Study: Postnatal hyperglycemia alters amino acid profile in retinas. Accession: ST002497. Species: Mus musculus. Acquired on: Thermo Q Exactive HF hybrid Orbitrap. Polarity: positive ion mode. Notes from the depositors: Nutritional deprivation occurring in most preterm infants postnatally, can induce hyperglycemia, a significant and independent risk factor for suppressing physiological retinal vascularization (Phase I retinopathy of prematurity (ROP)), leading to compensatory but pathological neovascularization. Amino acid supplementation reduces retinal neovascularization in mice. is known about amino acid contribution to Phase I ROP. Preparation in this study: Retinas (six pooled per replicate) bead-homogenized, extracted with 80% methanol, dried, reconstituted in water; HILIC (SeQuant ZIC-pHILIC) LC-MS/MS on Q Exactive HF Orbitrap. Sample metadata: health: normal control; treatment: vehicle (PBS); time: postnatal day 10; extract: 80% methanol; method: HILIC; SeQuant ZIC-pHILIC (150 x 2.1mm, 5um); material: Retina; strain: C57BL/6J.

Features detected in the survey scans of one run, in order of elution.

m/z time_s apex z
204.148 971 6.1e4 -
193.095 971 3.8e4 -
203.203 973 4.8e4 -
217.950 973 3.8e4 -
203.099 974 4.5e4 -
76.076 991 1.2e5 -
214.647 992 1.0e5 2
146.165 992 6.2e4 -
144.928 992 4.2e4 -
204.913 992 3.3e4 -
105.103 994 3.5e4 -
183.975 995 5.0e4 -
162.929 995 3.5e4 -
168.946 996 9.1e4 -
202.922 996 4.9e4 -
234.918 996 4.6e4 -
226.904 996 3.3e4 -
106.972 996 3.2e4 -
203.956 998 3.3e4 -
186.912 999 7.3e4 -
164.930 1000 2.9e5 -
220.925 1000 8.6e4 -
242.907 1000 4.5e4 -
185.128 1003 2.1e5 2
369.250 1003 1.8e5 1
137.984 1003 5.9e4 -
266.160 1009 3.7e4 -
464.008 1010 4.7e4 -
410.005 1010 4.3e4 -
179.128 1012 2.1e5 2
273.148 1012 3.5e4 -
464.018 1013 7.2e4 -
308.091 1015 2.5e5 -
357.249 1015 2.0e5 1
212.150 1015 4.3e4 -
321.971 1016 1.4e5 -
189.112 1016 6.9e4 -
212.039 1016 4.6e4 -
385.073 1016 3.0e4 -
84.081 1017 4.7e4 -
339.345 1017 3.5e4 -
400.054 1017 2.9e4 -
425.140 1019 2.6e5 1
258.061 1019 2.3e5 1
986.198 1019 1.4e5 1
130.086 1019 9.7e4 -
84.045 1019 8.6e4 -
240.050 1019 8.5e4 -
681.104 1019 6.3e4 -
688.114 1019 5.5e4 1
362.030 1019 4.7e4 -
212.152 1019 4.7e4 -
385.717 1019 3.7e4 -
138.019 1019 3.6e4 -
149.023 1019 3.6e4 -
268.045 1019 3.5e4 -
214.099 1019 3.5e4 -
276.071 1021 3.7e5 1
286.055 1021 2.4e5 1
130.050 1021 1.6e5 -
492.182 1021 1.4e5 -
344.175 1021 8.3e4 -
212.040 1021 4.1e4 -
643.146 1021 3.8e4 -
176.034 1021 3.7e4 -
743.106 1021 3.0e4 -
194.045 1022 2.9e5 1
212.055 1022 1.9e5 1
190.157 1022 4.7e4 -
233.149 1022 3.1e4 -
194.084 1023 7.5e4 -
687.111 1024 2.3e5 -
338.341 1024 1.5e5 -
239.139 1024 1.5e5 -
421.181 1024 1.1e5 1
401.050 1024 6.5e4 1
230.096 1024 5.6e4 -
422.036 1024 3.1e4 -
222.040 1024 2.9e4 -
166.050 1024 2.9e4 -
161.128 1026 2.9e5 -
243.157 1026 2.7e5 2
555.147 1026 2.4e5 1
189.112 1026 6.6e4 -
322.178 1026 6.4e4 -
322.184 1026 6.3e4 -
257.153 1026 6.0e4 -
144.102 1026 5.8e4 -
367.044 1026 5.8e4 -
709.093 1026 4.7e4 1
423.032 1026 3.9e4 -
309.094 1026 3.2e4 -
83.086 1028 5.0e4 -
388.022 1030 1.6e5 -
234.077 1031 3.3e5 1
410.004 1031 4.4e4 -
330.073 1031 4.0e4 -
250.051 1032 3.9e4 -
486.000 1032 3.7e4 -
152.092 1034 6.5e4 -
193.095 1035 5.5e4 -
213.639 1035 2.9e4 -
105.043 1038 6.9e4 -
198.943 1038 3.0e4 -
236.998 1039 3.8e4 -
183.975 1039 3.4e4 -
262.897 1041 3.3e4 -
239.932 1041 3.2e4 -
142.948 1042 3.4e5 -
220.925 1042 7.6e4 -
262.907 1042 5.0e4 -
242.907 1042 4.4e4 -
164.930 1044 2.5e5 -
176.961 1044 3.3e4 -
133.124 1050 3.8e4 -
134.101 1055 2.8e5 -
177.061 1055 7.3e4 -
217.053 1055 3.4e4 -
191.139 1056 2.3e5 1
155.079 1056 2.0e5 -
142.939 1056 8.9e4 -
177.087 1057 5.5e4 -
116.093 1057 3.3e4 -
70.066 1059 1.2e5 -
660.134 1060 4.1e4 -
779.338 1060 3.3e4 -
133.069 1061 4.5e4 -
659.671 1066 8.5e4 -
659.748 1067 8.6e4 -
659.980 1067 8.1e4 -
715.061 1067 4.4e4 -
857.370 1067 3.3e4 -
714.560 1070 1.0e5 3
659.825 1071 9.0e4 -
612.623 1071 5.2e4 -
714.978 1072 7.0e4 -
612.767 1072 6.5e4 -
779.520 1072 6.1e4 -
779.610 1072 5.6e4 -
779.702 1072 4.6e4 -
105.103 1072 3.4e4 -
659.594 1074 5.0e4 -
612.910 1074 4.0e4 -
659.903 1075 7.9e4 -
714.393 1075 3.1e4 -
714.727 1077 1.3e5 -
164.921 1077 1.1e5 -
714.476 1077 6.9e4 3
779.885 1077 4.1e4 -
612.839 1078 5.4e4 -
857.270 1078 3.6e4 -
714.643 1079 1.1e5 -
779.429 1081 4.7e4 -
779.795 1081 3.6e4 -
857.470 1081 3.2e4 -
255.097 1087 1.9e5 -
130.086 1087 1.8e5 1
183.110 1087 8.0e4 -
451.119 1087 7.9e4 1
84.081 1087 7.1e4 -
473.102 1087 5.4e4 1
660.057 1087 4.5e4 -
144.102 1088 1.2e5 -
186.912 1088 7.5e4 -
612.696 1088 5.8e4 -
205.092 1088 3.9e4 -
112.087 1089 1.5e5 -
161.165 1089 3.9e4 -
246.113 1095 6.7e4 -
137.043 1095 4.2e4 -
217.950 1095 3.3e4 -
137.101 1095 3.2e4 -
246.252 1096 8.8e4 -
138.074 1100 3.2e5 1
247.179 1100 1.0e5 1
124.096 1100 1.0e5 -
268.163 1100 1.0e5 1
137.984 1100 9.2e4 -
229.155 1100 5.7e4 1
203.956 1100 5.5e4 -
137.042 1100 4.5e4 -
144.108 1100 4.0e4 -
123.056 1102 9.7e4 -
290.145 1102 3.2e4 -
96.958 1103 3.2e4 -
117.103 1103 3.2e4 -
248.185 1105 3.8e4 -
168.946 1106 1.6e5 -
246.250 1106 7.8e4 -
164.067 1109 1.1e5 -
234.918 1109 7.9e4 -
162.929 1110 5.5e4 -
226.904 1110 3.8e4 -
186.944 1110 3.5e4 -
347.142 1110 3.4e4 -
325.160 1116 6.3e4 1
120.973 1116 2.9e4 -
202.921 1117 8.3e4 -
268.893 1117 4.1e4 -
204.913 1118 4.1e4 -
144.928 1121 6.0e4 -
106.972 1121 4.3e4 -
250.051 1121 3.2e4 -
359.240 1124 2.9e4 1
136.950 1127 3.0e4 -
88.088 1135 3.0e4 -
147.145 1139 2.3e5 -
170.098 1139 8.2e4 -
130.113 1139 5.9e4 -
147.079 1141 1.1e5 -
311.035 1141 6.6e4 -
297.041 1141 5.6e4 -
266.078 1141 4.9e4 -
231.069 1142 2.2e5 1
147.080 1146 3.5e5 1
147.144 1146 2.8e5 1
130.059 1146 8.9e4 -
130.112 1146 7.1e4 -
84.067 1146 3.7e4 -
212.038 1146 3.4e4 -
84.095 1148 4.7e4 -
331.165 1148 4.0e4 -
212.150 1148 3.9e4 -
479.123 1148 3.2e4 -
169.134 1148 3.2e4 -
443.146 1148 3.2e4 -
155.161 1148 3.0e4 -
130.113 1149 1.1e5 -
257.153 1149 6.1e4 -
267.071 1149 3.6e4 -
435.159 1149 3.6e4 -
289.053 1150 8.9e4 -
527.252 1150 7.1e4 1
267.112 1150 5.9e4 -
185.068 1150 5.6e4 -
112.076 1150 4.0e4 -
353.147 1150 3.5e4 -
399.156 1150 3.5e4 -
225.052 1150 3.3e4 -
359.164 1152 2.3e5 1
315.200 1152 2.1e5 1
337.182 1152 1.6e5 1
257.932 1152 9.9e4 -
226.086 1152 5.8e4 -
230.095 1152 4.7e4 -
289.044 1152 4.6e4 -
212.040 1152 3.9e4 -
457.141 1152 3.5e4 -
148.110 1153 2.6e5 1
301.232 1153 4.4e4 -
323.214 1153 3.0e4 -
367.178 1153 2.9e4 -
155.092 1154 3.3e4 -
154.130 1154 3.0e4 -
90.095 1156 2.9e5 -
177.109 1156 1.6e5 -
199.117 1156 5.2e4 -
84.068 1156 4.7e4 -
294.221 1156 4.7e4 -
147.177 1156 3.9e4 -
101.108 1156 3.8e4 -
207.050 1156 3.4e4 -
154.124 1157 1.2e5 -
199.091 1157 6.4e4 -
267.062 1157 4.8e4 -
102.092 1160 2.1e5 1
117.103 1160 3.5e4 -
147.144 1161 2.0e5 -
128.071 1161 1.8e5 1
99.092 1161 1.6e5 1
100.076 1161 1.0e5 -
209.075 1161 3.1e4 -
366.215 1162 4.0e4 -
337.899 1164 1.2e5 -
354.925 1164 6.9e4 -
359.881 1165 3.5e4 -
342.854 1165 3.0e4 -
364.836 1169 3.0e4 -
252.163 1179 2.1e5 2
105.103 1180 3.2e4 -
142.948 1187 2.2e5 -
164.930 1190 1.7e5 -
220.925 1191 4.7e4 -
175.161 1202 3.5e5 -
235.913 1202 3.2e4 -
70.066 1206 3.0e4 -
158.092 1208 1.7e5 1
259.075 1208 6.5e4 -
241.064 1208 4.2e4 -
254.092 1208 4.1e4 -
325.047 1208 3.9e4 -
116.071 1209 2.9e5 1
349.230 1209 1.8e5 1
386.206 1209 1.4e5 1
219.083 1210 3.6e5 1
185.172 1210 9.4e4 -
371.212 1210 4.3e4 -
122.085 1210 4.1e4 -
219.109 1212 3.4e5 -
185.081 1212 9.5e4 -
229.091 1212 6.6e4 -
317.059 1212 4.1e4 -
295.077 1212 3.5e4 -
187.131 1212 3.2e4 -
188.176 1213 1.3e5 -
184.130 1213 1.2e5 -
359.239 1213 6.7e4 -
70.066 1213 5.1e4 -
207.109 1214 1.4e5 -
229.117 1214 6.1e4 -
177.119 1214 4.0e4 1
175.078 1218 2.8e5 1
127.098 1218 1.9e5 -
185.173 1218 8.9e4 -
185.083 1218 6.7e4 -
146.092 1218 3.2e4 -
136.103 1218 3.2e4 -
176.164 1218 3.0e4 -
138.105 1221 6.6e4 -
175.076 1222 2.8e5 -
180.044 1222 8.9e4 -
185.172 1222 7.1e4 -
70.066 1222 5.1e4 -
123.041 1230 1.2e5 -
122.007 1230 2.9e4 -
175.078 1236 7.9e4 -
189.087 1239 3.1e4 -
144.113 1240 3.2e4 -
190.132 1241 3.3e4 -
242.907 1251 3.1e4 -
142.948 1257 2.0e5 -
186.912 1264 5.7e4 -
164.921 1279 1.0e5 -
105.103 1280 3.7e4 -
120.973 1280 3.4e4 -
142.939 1283 7.8e4 -
97.992 1316 1.7e5 -
137.984 1316 1.1e5 -
136.950 1317 4.1e4 -
193.095 1317 3.7e4 -
162.984 1326 4.6e4 -
157.170 1327 1.4e5 -
197.017 1337 4.5e4 -
119.040 1352 1.0e5 -
162.929 1353 8.9e4 -
297.960 1363 3.2e4 -
96.958 1367 4.5e4 -
382.316 1370 3.3e4 -
143.040 1374 1.9e5 -
203.956 1375 7.0e4 -
186.944 1389 4.6e4 -
204.913 1391 5.7e4 -
202.922 1393 1.7e5 -
268.893 1395 8.5e4 -
226.904 1399 4.5e4 -
308.886 1399 4.2e4 -
270.885 1406 3.8e4 -
181.939 1416 3.6e4 -
128.980 1416 3.0e4 -
128.927 1420 2.9e4 -
250.051 1436 5.1e4 -
128.980 1443 3.4e4 -
128.927 1447 4.1e4 -
484.896 1449 3.4e4 -
128.980 1462 8.7e4 -
486.865 1469 1.0e5 -
747.831 1469 6.4e4 -
778.831 1469 5.3e4 -
842.804 1469 4.8e4 -
873.805 1469 3.8e4 -
862.813 1469 2.9e4 -
526.883 1470 2.6e5 -
128.980 1470 1.7e5 -
402.882 1470 1.6e5 -
548.865 1470 1.4e5 1
716.830 1470 1.1e5 -
446.846 1470 1.0e5 -
621.857 1470 9.9e4 -
663.848 1470 8.6e4 1
694.848 1470 8.0e4 -
570.848 1470 6.6e4 -
674.839 1470 6.4e4 -
758.821 1470 6.2e4 -
590.857 1470 5.7e4 -
552.811 1470 5.1e4 -
537.874 1470 4.5e4 -
314.902 1470 4.2e4 -
968.778 1470 3.6e4 -
727.822 1470 3.5e4 -
769.813 1470 3.4e4 -
234.077 1472 2.5e5 1
128.927 1472 1.7e5 -
632.848 1472 1.5e5 -
705.839 1472 8.5e4 -
486.839 1472 5.8e4 -
831.813 1472 3.8e4 -
685.830 1472 3.6e4 -
601.848 1472 3.3e4 -
592.829 1472 3.3e4 -
168.906 1472 3.2e4 -
